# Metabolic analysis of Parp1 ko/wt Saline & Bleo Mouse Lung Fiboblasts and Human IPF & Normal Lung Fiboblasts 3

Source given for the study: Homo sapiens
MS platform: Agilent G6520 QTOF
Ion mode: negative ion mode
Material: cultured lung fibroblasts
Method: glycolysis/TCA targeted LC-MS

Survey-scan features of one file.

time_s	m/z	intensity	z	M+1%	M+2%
298	371.198	8.3e2	-	-	-
298	237.154	8.1e2	-	-	-
299	793.502	1.1e3	-	-	-
299	211.169	7.7e2	-	-	-
299	603.958	7.3e2	-	-	-
300	171.055	1.6e3	-	-	-
300	214.188	1.4e3	-	-	-
300	322.044	8.0e2	-	-	-
300	241.085	8.0e2	-	-	-
300	596.524	8.0e2	-	-	-
300	480.317	7.3e2	-	-	-
301	740.374	9.4e2	-	-	-
302	377.232	9.3e2	-	-	-
302	375.215	9.1e2	-	-	-
302	768.528	7.4e2	-	-	-
303	379.082	2.0e3	-	-	-
303	242.214	1.0e3	-	-	-
303	305.018	9.3e2	-	-	-
303	700.536	8.7e2	-	-	-
303	166.032	8.3e2	-	-	-
304	161.045	3.2e3	-	-	-
304	310.133	2.2e3	-	-	-
304	294.210	8.3e2	-	-	-
304	299.002	7.5e2	-	-	-
304	283.414	7.3e2	-	-	-
305	247.038	1.3e3	-	-	-
305	228.081	1.0e3	-	-	-
305	309.278	7.1e2	-	-	-
306	285.259	1.1e3	-	-	-
306	379.240	1.0e3	-	-	-
306	472.179	1.0e3	-	-	-
307	237.149	8.4e2	-	-	-
307	177.042	8.2e2	-	-	-
307	245.144	8.2e2	-	-	-
307	225.075	7.4e2	-	-	-
307	334.205	7.3e2	-	-	-
307	341.106	7.2e2	-	-	-
308	311.165	8.7e2	-	-	-
309	267.158	7.9e2	-	-	-
309	794.543	7.2e2	-	-	-
310	198.071	2.8e3	-	-	-
311	172.986	1.2e3	-	-	-
311	177.039	9.8e2	-	-	-
311	171.099	8.6e2	-	-	-
311	707.638	7.3e2	-	-	-
312	584.245	3.2e3	1	29	-
312	269.242	1.7e3	-	-	-
312	215.162	1.6e3	-	-	-
312	630.384	1.4e3	1	39	-
312	708.648	1.2e3	1	57	-
312	375.219	8.6e2	-	-	-
312	197.074	8.6e2	-	-	-
312	680.595	8.5e2	-	-	-
312	749.530	7.9e2	-	-	-
312	864.575	7.4e2	-	-	-
313	261.186	8.9e2	-	-	-
314	284.188	1.4e3	-	-	-
314	723.509	8.8e2	-	-	-
314	648.628	8.4e2	1	45	-
314	221.013	8.3e2	-	-	-
314	646.613	7.7e2	-	-	-
315	277.179	2.9e3	-	-	-
315	215.165	2.2e3	-	-	-
315	277.213	2.0e3	-	-	-
315	309.173	1.9e3	-	-	-
315	488.248	1.8e3	-	-	-
315	121.033	1.4e3	-	-	-
315	143.107	1.4e3	-	-	-
315	267.163	1.2e3	-	-	-
315	552.326	8.2e2	-	-	-
315	414.141	7.3e2	-	-	-
316	586.246	1.5e3	-	-	-
316	197.153	1.4e3	-	-	-
316	315.177	1.1e3	-	-	-
316	201.156	1.0e3	-	-	-
316	518.282	8.9e2	-	-	-
316	241.083	7.3e2	-	-	-
317	680.242	1.9e3	1	28	-
317	361.237	1.1e3	-	-	-
317	225.182	8.9e2	-	-	-
317	299.002	7.9e2	-	-	-
318	296.134	2.3e3	-	-	-
318	585.246	1.4e3	-	-	-
318	229.182	9.3e2	-	-	-
318	101.023	8.8e2	-	-	-
318	538.190	7.8e2	-	-	-
318	294.218	7.6e2	-	-	-
319	147.084	2.0e3	-	-	-
319	680.582	9.1e2	-	-	-
320	614.280	2.7e3	1	36	-
320	201.150	1.2e3	-	-	-
320	204.980	7.5e2	-	-	-
320	700.599	7.3e2	-	-	-
320	113.021	7.2e2	-	-	-
321	117.074	2.3e3	-	-	-
321	216.034	1.2e3	-	-	-
321	267.227	9.1e2	-	-	-
321	267.159	9.1e2	-	-	-
321	682.247	7.1e2	-	-	-
322	271.227	2.1e3	-	-	-
322	775.385	1.5e3	1	43	-
322	574.480	1.1e3	-	-	-
322	245.143	8.1e2	-	-	-
322	339.208	7.8e2	-	-	-
323	240.080	2.8e3	-	-	-
324	683.592	2.1e3	-	-	-
324	656.573	1.9e3	-	-	-
324	193.051	1.1e3	-	-	-
324	230.121	1.1e3	-	-	-
324	183.137	8.2e2	-	-	-
325	616.279	1.1e3	-	-	-
325	805.372	9.5e2	-	-	-
325	298.998	8.2e2	-	-	-
326	1032.489	1.1e3	-	-	-
326	197.075	9.9e2	-	-	-
326	1031.014	8.9e2	-	-	-
327	293.180	1.5e3	-	-	-
327	305.020	9.5e2	-	-	-
327	682.240	8.4e2	-	-	-
327	897.012	8.1e2	-	-	-
328	453.176	3.2e3	-	-	-
328	873.383	1.9e3	1	30	-
328	572.479	1.8e3	-	-	-
328	793.523	9.2e2	-	-	-
328	270.172	8.0e2	-	-	-
329	455.175	1.3e3	-	-	-
329	478.223	9.7e2	-	-	-
329	548.268	9.7e2	-	-	-
329	123.044	8.0e2	-	-	-
329	381.222	7.2e2	-	-	-
330	728.557	8.1e2	-	-	-
330	228.205	7.6e2	-	-	-
330	901.367	7.3e2	-	-	-
331	256.097	1.9e3	-	-	-
331	644.269	1.3e3	-	-	-
331	247.039	1.2e3	-	-	-
331	657.575	1.2e3	-	-	-
331	628.538	7.6e2	-	-	-
332	969.381	2.2e3	-	-	-
332	658.576	9.4e2	-	-	-
332	735.324	8.8e2	-	-	-
332	261.184	8.1e2	-	-	-
332	299.200	7.9e2	-	-	-
333	359.143	9.2e2	-	-	-
333	573.484	8.9e2	-	-	-
333	341.108	7.6e2	-	-	-
334	477.220	3.5e3	-	-	-
334	172.956	8.4e2	-	-	-
335	734.322	3.0e3	-	-	-
335	1128.488	1.5e3	1	47	-
335	154.022	1.1e3	-	-	-
335	275.160	1.1e3	-	-	-
335	586.495	1.0e3	-	-	-
335	352.219	1.0e3	-	-	-
335	536.300	9.0e2	-	-	-
335	213.180	7.7e2	-	-	-
336	374.177	1.6e3	-	-	-
336	201.147	9.9e2	-	-	-
336	319.100	8.3e2	-	-	-
336	267.160	7.1e2	-	-	-
338	221.121	2.8e3	-	-	-
338	358.126	2.2e3	-	-	-
338	256.093	1.8e3	-	-	-
338	970.386	9.1e2	-	-	-
338	221.012	8.8e2	-	-	-
339	371.159	3.5e3	-	-	-
339	208.071	9.2e2	-	-	-
339	793.520	8.9e2	-	-	-
339	328.234	8.0e2	-	-	-
339	478.228	7.7e2	-	-	-
339	254.217	7.1e2	-	-	-
340	999.025	8.4e2	-	-	-
340	315.247	7.7e2	-	-	-
340	991.426	7.3e2	-	-	-
340	150.934	7.1e2	-	-	-
341	261.060	2.2e3	-	-	-
341	216.037	1.0e3	-	-	-
341	241.078	8.2e2	-	-	-
342	188.991	8.9e2	-	-	-
342	372.166	7.4e2	-	-	-
344	197.021	1.2e3	-	-	-
345	222.134	1.9e3	-	-	-
345	344.134	1.7e3	-	-	-
346	698.617	9.3e2	-	-	-
346	436.157	7.5e2	-	-	-
347	968.385	1.8e3	-	-	-
348	115.070	1.4e3	-	-	-
349	442.123	8.4e2	-	-	-
349	235.180	8.1e2	-	-	-
349	169.120	7.4e2	-	-	-
350	325.177	2.0e3	1	35	-
350	364.187	1.0e3	-	-	-
350	221.017	8.7e2	-	-	-
350	298.996	7.4e2	-	-	-
350	795.517	7.4e2	-	-	-
351	158.125	9.2e2	-	-	-
351	858.517	8.8e2	-	-	-
352	187.129	1.3e3	-	-	-
352	319.104	1.0e3	-	-	-
352	183.003	8.7e2	-	-	-
352	213.148	8.4e2	-	-	-
353	302.101	2.0e3	-	-	-
353	1065.376	1.2e3	1	43	-
353	461.186	8.4e2	-	-	-
353	884.006	7.6e2	-	-	-
353	499.180	7.4e2	-	-	-
354	256.095	2.1e3	-	-	-
354	244.084	2.0e3	-	-	-
354	208.070	8.5e2	-	-	-
354	770.295	8.1e2	-	-	-
354	150.040	7.7e2	-	-	-
355	147.044	2.7e3	-	-	-
355	344.137	1.1e3	-	-	-
355	678.275	7.3e2	-	-	-
356	358.128	1.7e3	-	-	-
356	717.287	1.1e3	-	-	-
356	398.120	1.1e3	-	-	-
356	304.234	1.0e3	-	-	-
356	359.152	7.3e2	-	-	-
359	204.085	2.1e3	-	-	-
359	303.098	8.5e2	-	-	-
359	280.236	7.9e2	-	-	-
360	261.057	1.4e3	-	-	-
360	831.323	9.9e2	-	-	-
360	150.934	8.1e2	-	-	-
360	575.185	7.7e2	-	-	-
360	257.041	7.4e2	-	-	-
361	574.221	2.2e3	-	-	-
361	959.977	2.0e3	-	-	-
361	197.021	1.4e3	-	-	-
361	327.228	1.2e3	1	35	-
361	299.001	8.0e2	-	-	-
361	299.255	7.9e2	-	-	-
361	223.020	7.5e2	-	-	-
362	432.144	7.9e2	-	-	-
362	478.219	7.5e2	-	-	-
363	442.121	7.4e2	-	-	-
365	479.220	1.7e3	-	-	-
365	539.173	1.1e3	-	-	-
365	223.138	8.2e2	-	-	-
365	378.086	7.3e2	-	-	-
366	217.019	3.1e3	-	-	-
366	387.180	3.0e3	-	-	-
366	428.108	2.3e3	1	20	-
366	309.150	8.8e2	-	-	-
367	1064.383	9.6e2	-	-	-
367	174.991	8.1e2	-	-	-
368	830.319	3.1e3	-	-	-
368	857.974	2.6e3	-	-	-
368	807.989	2.5e3	-	-	-
368	978.977	1.7e3	-	-	-
368	897.014	1.7e3	-	-	-
368	715.970	1.6e3	-	-	-
368	357.928	1.3e3	-	-	-
368	1046.006	1.3e3	-	-	-
368	780.025	1.3e3	-	-	-
368	305.019	1.3e3	-	-	-
368	1008.000	1.1e3	-	-	-
368	352.082	1.1e3	-	-	-
368	603.957	1.1e3	-	-	-
368	347.011	1.0e3	-	-	-
368	481.960	1.0e3	-	-	-
368	151.053	9.2e2	-	-	-
368	828.988	9.1e2	-	-	-
368	183.005	8.0e2	-	-	-
368	968.999	7.6e2	-	-	-
368	593.978	7.1e2	-	-	-
369	187.127	1.1e3	-	-	-
370	295.072	2.2e3	1	21	-
371	247.039	1.6e3	-	-	-
371	634.187	1.4e3	-	-	-
371	586.493	7.9e2	-	-	-
372	539.167	1.2e3	-	-	-
372	257.236	7.1e2	-	-	-
373	379.081	1.5e3	-	-	-
373	177.040	7.4e2	-	-	-
374	1063.380	2.2e3	-	-	-
374	147.042	1.4e3	-	-	-
374	173.116	1.3e3	-	-	-
374	150.041	1.1e3	-	-	-
374	269.246	7.7e2	-	-	-
374	389.189	7.2e2	-	-	-
375	809.277	1.1e3	-	-	-
376	807.278	3.0e3	-	-	-
376	213.008	1.3e3	-	-	-
376	406.148	9.5e2	-	-	-
376	469.100	9.5e2	-	-	-
376	243.192	9.2e2	-	-	-
377	484.121	1.7e3	1	26	-
377	575.161	9.0e2	-	-	-
377	378.092	7.7e2	-	-	-
379	428.108	2.1e3	-	-	-
379	373.167	1.0e3	-	-	-
380	152.997	1.2e3	-	-	-
380	243.197	7.9e2	-	-	-
380	378.087	7.3e2	-	-	-
381	198.077	1.0e3	-	-	-
381	680.578	7.4e2	-	-	-
381	180.057	7.2e2	-	-	-
382	698.620	1.0e3	-	-	-
382	325.182	7.1e2	-	-	-
383	128.034	1.8e3	-	-	-
383	469.106	8.2e2	-	-	-
383	174.990	7.6e2	-	-	-
385	352.083	1.3e3	-	-	-
386	327.232	1.3e3	-	-	-
387	398.117	1.1e3	-	-	-
387	689.271	7.2e2	-	-	-
388	197.021	1.3e3	-	-	-
388	198.081	9.3e2	-	-	-
388	373.171	8.0e2	-	-	-
388	552.171	7.8e2	-	-	-
388	187.127	7.2e2	-	-	-
389	299.001	8.8e2	-	-	-
389	969.372	8.4e2	-	-	-
389	945.352	7.9e2	-	-	-
390	352.079	1.2e3	-	-	-
390	150.039	9.4e2	-	-	-
390	208.071	9.3e2	-	-	-
392	690.249	1.8e3	-	-	-
392	149.044	9.0e2	-	-	-
392	796.022	8.9e2	-	-	-
392	693.963	7.4e2	-	-	-
393	685.605	3.2e3	-	-	-
393	349.201	1.6e3	-	-	-
393	153.000	8.6e2	-	-	-
393	602.249	8.4e2	-	-	-
394	450.095	9.1e2	-	-	-
395	346.145	2.1e3	1	26	-
395	249.146	1.3e3	-	-	-
395	329.244	9.4e2	-	-	-
396	134.894	1.3e3	-	-	-
396	658.578	8.2e2	-	-	-
396	968.998	7.8e2	-	-	-
397	601.322	1.1e3	-	-	-
397	327.230	1.1e3	-	-	-
397	345.008	7.2e2	-	-	-
398	285.100	2.0e3	-	-	-
398	171.101	1.5e3	-	-	-
402	251.155	7.5e2	-	-	-
402	269.248	7.4e2	-	-	-
403	144.106	8.3e2	-	-	-
403	700.607	8.1e2	-	-	-
404	686.605	2.9e3	1	45	-
404	88.040	1.9e3	-	-	-
404	388.190	9.8e2	-	-	-
404	174.991	7.9e2	-	-	-
404	766.524	7.9e2	-	-	-
405	688.251	2.3e3	-	-	-
405	708.307	1.6e3	-	-	-
405	173.116	1.1e3	-	-	-
406	768.530	9.6e2	-	-	-
406	243.189	9.2e2	-	-	-
406	152.996	7.7e2	-	-	-
407	796.241	1.1e3	-	-	-
407	151.047	8.8e2	-	-	-
408	285.099	1.9e3	-	-	-
408	353.230	1.2e3	-	-	-
408	197.024	9.4e2	-	-	-
409	172.957	9.5e2	-	-	-
409	187.103	9.0e2	-	-	-
409	223.136	8.7e2	-	-	-
410	1008.009	9.6e2	-	-	-
411	689.270	7.6e2	-	-	-
412	377.230	1.2e3	-	-	-
412	319.226	7.3e2	-	-	-
414	242.217	1.2e3	-	-	-
414	550.175	9.5e2	-	-	-
414	330.193	9.2e2	-	-	-
415	208.074	9.5e2	-	-	-
416	450.092	1.4e3	-	-	-
416	481.218	8.0e2	-	-	-
416	689.276	7.5e2	-	-	-
417	261.059	2.7e3	-	-	-
417	171.100	1.2e3	-	-	-
417	150.934	8.5e2	-	-	-
417	969.005	7.6e2	-	-	-
417	201.037	7.5e2	-	-	-
417	481.964	7.4e2	-	-	-
417	233.122	7.2e2	-	-	-
419	173.106	1.1e3	-	-	-
419	159.101	9.7e2	-	-	-
419	239.078	7.7e2	-	-	-
419	319.230	7.5e2	-	-	-
422	247.040	2.6e3	-	-	-
422	643.287	1.9e3	-	-	-
422	249.033	1.5e3	-	-	-
422	194.094	7.9e2	-	-	-
423	295.073	9.6e2	-	-	-
423	710.287	8.4e2	-	-	-
424	151.041	1.2e3	-	-	-
424	172.958	9.6e2	-	-	-
424	296.138	7.6e2	-	-	-
424	144.107	7.3e2	-	-	-
425	243.066	3.2e3	-	-	-
425	785.983	1.8e3	-	-	-
425	249.029	1.5e3	-	-	-
425	645.301	1.2e3	-	-	-
425	199.168	9.0e2	-	-	-
425	757.977	7.5e2	-	-	-
